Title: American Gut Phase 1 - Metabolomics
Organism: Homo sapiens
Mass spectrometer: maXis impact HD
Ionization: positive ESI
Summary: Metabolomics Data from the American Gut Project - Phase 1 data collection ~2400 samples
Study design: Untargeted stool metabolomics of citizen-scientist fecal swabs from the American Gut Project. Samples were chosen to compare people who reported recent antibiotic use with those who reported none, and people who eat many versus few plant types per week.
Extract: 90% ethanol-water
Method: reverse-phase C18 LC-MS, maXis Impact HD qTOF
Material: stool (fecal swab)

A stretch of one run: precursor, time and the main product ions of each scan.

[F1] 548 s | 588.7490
mz  INTENSITY
81.032  59
87.044  77
101.097  61
117.093  72
132.058  41
139.114  41
147.102  35
173.121  51
175.128  37
189.150  39
199.144  53
199.165  37
214.078  37
228.813  47
267.181  100
280.265  39
283.262  41
294.040  41
302.205  59
331.235  77
399.226  41
418.301  72
438.286  38
492.325  37
531.245  37
532.195  42
558.016  59
586.920  43

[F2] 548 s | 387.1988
mz  INTENSITY
109.070  5
138.134  5
145.971  6
165.166  7
195.112  5
218.920  5
245.117  6
283.131  5
313.287  4
339.344  13
340.204  6
341.182  4
367.057  4
371.219  5
385.208  6
385.257  13
385.283  17
387.199  100

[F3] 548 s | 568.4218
mz  INTENSITY
117.090  4
175.135  8
281.293  17
282.279  93
283.283  23
284.284  3
299.306  21
300.313  5
309.326  11
310.311  100
311.314  27
312.318  6
327.335  17
328.335  5
565.480  3
565.568  97
566.569  48

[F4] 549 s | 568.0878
mz  INTENSITY
175.130  8
204.155  4
233.177  4
281.295  13
282.280  89
283.282  28
299.303  20
309.325  26
310.312  100
311.315  12
327.340  18
328.341  5
565.567  95
566.571  58

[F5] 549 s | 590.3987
mz  INTENSITY
81.035  5
99.075  6
101.062  5
109.038  4
115.074  6
117.097  7
186.122  4
201.092  3
215.147  10
230.226  3
234.176  3
247.831  6
262.197  4
310.311  9
311.320  5
327.339  6
442.378  5
444.360  4
505.319  5
543.730  4
563.391  3
573.400  6
587.128  4
587.365  4
587.550  100
587.717  3
588.017  4
588.385  10
588.512  6
588.554  38
590.399  24

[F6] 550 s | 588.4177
mz  INTENSITY
81.032  19
117.091  100
119.087  16
124.085  15
147.078  23
151.079  17
156.105  29
161.095  23
167.177  19
175.134  97
186.121  40
186.147  19
212.125  20
215.143  31
233.169  39
243.162  27
243.736  15
244.751  18
302.713  19
306.213  27
310.856  21
318.112  19
322.201  22
379.938  20
468.331  23
513.600  17
581.564  19
585.484  16
586.428  28

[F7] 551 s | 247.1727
mz  INTENSITY
95.077  6
124.086  100
125.085  5
126.028  4
148.084  5
189.115  8
203.093  8
206.140  17
229.229  4
230.148  6
247.175  18

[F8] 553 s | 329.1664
mz  INTENSITY
154.055  100
162.900  83
163.146  90
168.150  73
171.137  87
239.234  77
270.278  87
282.260  63
283.147  100
284.815  80
310.302  63
313.080  67
327.358  67

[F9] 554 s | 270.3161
mz  INTENSITY
156.008  5
270.314  100

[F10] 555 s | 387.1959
mz  INTENSITY
90.977  4
133.088  6
184.891  4
222.067  4
284.161  4
285.072  4
301.221  4
310.169  4
339.113  6
341.187  4
371.238  4
385.254  28
387.199  100

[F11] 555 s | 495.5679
mz  INTENSITY
87.047  9
98.984  100
116.995  3
137.007  4
139.110  5
145.088  5
146.085  5
187.030  3
196.118  4
229.050  7
242.276  4
257.113  3
258.248  4
261.176  7
267.173  7
268.272  7
287.148  4
309.116  6
313.227  4
331.188  5
381.124  3
419.034  7
425.830  4
435.361  19
436.369  7
453.338  16
453.956  4
454.347  7
457.332  11
458.337  6
475.407  3
480.388  3
492.579  4
493.350  4
493.535  8
495.572  26

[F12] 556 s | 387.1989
mz  INTENSITY
80.951  7
111.116  6
139.146  7
140.118  6
227.203  5
269.104  6
283.129  7
341.196  4
342.200  5
346.163  4
368.182  5
368.295  6
385.256  42
385.295  5
385.351  5
387.198  100

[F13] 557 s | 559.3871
mz  INTENSITY
87.043  10
100.083  9
101.092  11
117.090  8
123.069  10
124.087  82
125.083  8
166.093  10
171.063  11
192.123  16
211.099  12
215.163  8
252.278  8
281.247  11
283.291  12
310.290  11
311.190  12
335.288  10
337.159  10
342.770  9
361.786  8
377.246  10
474.985  15
478.308  12
512.017  11
515.318  21
534.727  11
538.362  12
539.517  15
540.486  12
556.360  18
556.407  28
556.533  40
557.389  18
557.525  10
559.380  100

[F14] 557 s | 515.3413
mz  INTENSITY
98.983  58
149.058  71
151.151  40
180.867  54
188.910  33
190.176  71
190.901  42
256.276  42
266.847  40
269.171  40
273.186  42
290.824  77
309.852  52
345.156  38
405.191  62
411.273  42
472.352  40
476.426  77
508.486  69
512.347  100
512.502  33
513.325  50
513.505  87

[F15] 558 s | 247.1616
mz  INTENSITY
87.096  4
124.086  100
125.088  15
165.119  6
187.088  4
206.138  4
230.137  3

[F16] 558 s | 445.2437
mz  INTENSITY
98.990  8
107.965  4
156.073  7
180.086  3
190.913  7
286.066  4
297.223  6
300.214  4
316.047  5
399.232  9
400.211  4
442.307  4
442.515  7
443.330  50
443.414  4
445.242  100

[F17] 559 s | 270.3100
mz  INTENSITY
85.103  58
156.007  51
213.122  100
214.125  36
233.158  76
252.177  36

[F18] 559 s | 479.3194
mz  INTENSITY
81.072  4
89.061  5
98.984  100
111.079  4
116.992  10
119.000  4
125.081  7
129.060  5
177.166  6
251.045  4
267.177  15
277.214  6
281.054  4
282.280  8
283.171  4
322.106  6
359.130  4
402.059  5
431.340  6
435.361  23
436.352  13
465.382  4
477.280  7
477.328  12
477.368  4
477.431  4
479.318  40

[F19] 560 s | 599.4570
mz  INTENSITY
81.030  34
87.044  18
99.040  13
99.080  26
116.083  9
117.091  100
133.088  15
159.132  10
171.101  11
175.133  65
177.119  11
185.116  10
186.125  23
215.144  22
233.170  9
261.170  9
286.191  10
289.248  12
291.209  10
302.189  11
302.224  10
325.221  10
360.251  11
373.081  15
380.751  11
418.300  10
431.286  11
447.315  12
489.328  11
583.905  9
587.210  10
597.526  14
597.604  19
599.451  15

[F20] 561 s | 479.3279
mz  INTENSITY
98.984  100
102.124  3
116.996  6
124.120  4
147.118  6
159.118  5
169.198  6
237.089  3
241.221  5
267.172  13
268.196  6
275.104  6
313.157  3
435.358  15
436.375  9
459.279  8
479.326  41

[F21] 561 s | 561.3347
mz  INTENSITY
81.074  3
109.102  6
124.089  25
131.089  4
135.115  4
147.119  5
165.095  4
175.131  4
237.189  4
242.099  4
250.051  3
281.295  22
282.278  100
286.141  3
299.306  21
303.225  4
308.223  3
309.257  5
309.331  9
309.696  5
309.893  4
310.269  5
310.311  72
311.315  5
312.313  5
327.338  10
328.346  5
372.036  4
422.331  3
473.284  7
500.055  5
515.322  9
547.808  4
558.487  4
559.378  69
559.521  10

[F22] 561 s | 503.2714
mz  INTENSITY
81.067  34
89.060  26
107.967  28
165.041  16
249.186  20
255.064  26
306.815  25
309.099  23
333.164  21
345.849  26
367.215  24
430.333  21
457.274  50
482.332  29
484.657  29
487.279  20
501.187  18
501.336  100
501.386  53

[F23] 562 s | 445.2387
mz  INTENSITY
97.102  7
159.080  4
165.118  9
168.826  6
169.087  6
187.036  4
189.073  5
243.053  3
295.209  4
316.265  6
341.196  5
346.183  4
354.127  4
399.217  12
443.289  9
443.334  65
445.238  100

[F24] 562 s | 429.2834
mz  INTENSITY
98.988  11
111.119  8
125.127  5
151.073  4
158.964  9
161.057  8
165.098  7
167.072  13
168.077  7
173.098  5
177.089  4
185.098  5
205.120  8
246.919  5
256.013  8
266.251  7
291.201  7
311.113  4
311.305  6
339.086  7
355.039  7
355.342  6
386.977  8
387.028  5
415.217  5
427.114  5
427.260  15
427.307  100
427.397  7

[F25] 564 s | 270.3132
mz  INTENSITY
153.109  5
211.098  6
212.197  5
213.127  7
253.090  7
254.144  8
254.241  6
270.316  100

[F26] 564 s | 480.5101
mz  INTENSITY
83.050  5
98.987  19
115.078  5
116.997  8
124.935  6
125.021  4
137.100  4
222.143  8
256.264  22
283.178  5
284.271  3
308.160  4
311.132  8
311.289  5
343.175  6
388.092  7
431.227  6
447.486  6
456.923  6
477.520  5
478.522  4
480.516  100

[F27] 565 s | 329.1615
mz  INTENSITY
76.040  100
93.070  76
221.870  81
263.888  51
283.151  73
293.284  46
313.275  46
327.055  59
327.243  73
327.342  73
327.385  89

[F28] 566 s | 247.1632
mz  INTENSITY
80.948  7
124.087  100
125.089  13
148.087  14
162.999  3
206.139  14
247.161  17

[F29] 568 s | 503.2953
mz  INTENSITY
121.030  31
122.937  35
149.136  60
209.082  24
230.078  47
245.140  28
279.997  29
302.801  32
323.215  37
335.261  35
457.281  100
462.928  38
478.388  47
485.366  37
501.370  100
501.436  25

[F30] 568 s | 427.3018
mz  INTENSITY
90.974  8
109.064  5
123.079  6
203.106  6
267.128  5
272.090  7
290.829  4
334.965  5
369.304  8
391.142  8
424.448  4
425.293  8
425.505  4
427.303  100

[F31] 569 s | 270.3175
mz  INTENSITY
128.150  5
129.933  3
213.114  5
225.093  4
226.250  4
254.247  10
255.209  5
268.261  4
270.315  100

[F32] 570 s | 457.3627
mz  INTENSITY
161.080  43
165.087  44
176.086  44
188.037  46
227.173  36
264.965  41
286.979  54
288.941  90
289.153  62
290.833  26
291.857  26
319.021  43
350.042  51
371.176  44
378.255  41
381.670  38
412.266  31
438.282  43
455.364  100

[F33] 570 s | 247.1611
mz  INTENSITY
124.087  100
125.087  12
146.080  3
148.087  10
206.135  5
228.231  4

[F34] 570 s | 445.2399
mz  INTENSITY
107.967  6
117.092  8
136.108  7
219.203  7
274.057  5
320.987  5
321.133  7
341.183  7
374.173  7
385.255  5
399.242  7
400.239  8
400.356  7
402.379  10
423.953  5
429.357  9
443.303  31
443.338  57
445.237  100

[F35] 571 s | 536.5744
mz  INTENSITY
185.132  5
188.116  5
191.141  5
198.909  4
201.052  7
225.045  5
235.049  5
252.270  4
281.295  11
282.279  71
283.258  4
283.280  5
284.336  6
284.852  3
285.298  8
292.817  4
299.300  13
301.174  3
429.856  4
443.928  4
479.309  5
482.975  3
494.977  7
499.256  3
501.452  6
506.496  4
514.107  4
515.666  5
519.337  5
519.527  4
523.396  6
533.336  13
533.393  10
534.368  4
534.557  7
536.580  100

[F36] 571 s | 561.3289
mz  INTENSITY
98.982  7
117.096  5
124.038  6
124.086  31
125.079  7
133.086  5
136.929  5
145.125  6
219.234  7
236.059  4
281.857  6
282.279  46
293.218  7
299.301  3
304.908  6
310.274  4
310.313  33
311.310  9
317.234  6
344.058  7
369.233  6
392.205  5
399.244  7
411.295  6
435.273  5
473.277  4
502.263  7
511.184  4
515.319  13
516.331  4
545.522  4
545.596  7
558.530  5
559.390  83
559.511  28
561.324  100

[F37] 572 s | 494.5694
mz  INTENSITY
87.058  3
87.101  4
98.984  14
109.100  3
116.995  3
137.129  3
159.065  3
175.158  5
184.071  4
191.089  3
242.290  4
254.248  2
259.161  3
267.172  8
268.164  3
269.157  4
269.288  2
270.309  2
271.174  3
282.826  2
319.796  3
326.989  3
327.113  3
403.825  3
413.199  2
437.233  5
437.373  4
453.320  2
454.332  3
457.343  3
472.783  3
475.441  3
492.359  2
492.531  7
492.971  2
494.568  100

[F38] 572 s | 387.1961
mz  INTENSITY
95.086  7
123.077  5
138.064  8
178.169  6
311.220  6
338.338  5
339.353  4
341.189  19
372.228  4
385.181  4
385.261  25
385.356  5
387.200  100

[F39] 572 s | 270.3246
mz  INTENSITY
85.101  100
107.967  52
126.137  64
212.202  47
227.260  29

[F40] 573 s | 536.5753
mz  INTENSITY
101.072  6
102.125  7
133.077  5
135.082  6
140.069  6
169.101  7
200.908  8
206.871  11
262.248  7
271.138  5
281.165  6
281.258  5
281.299  13
282.280  63
282.960  6
283.175  7
283.279  22
284.296  16
299.299  6
309.286  6
311.268  5
329.124  6
363.177  5
372.152  6
402.011  6
475.297  7
479.331  19
493.246  5
496.297  7
496.577  8
515.468  7
533.392  10
533.557  10
534.367  7
534.408  5
536.580  100
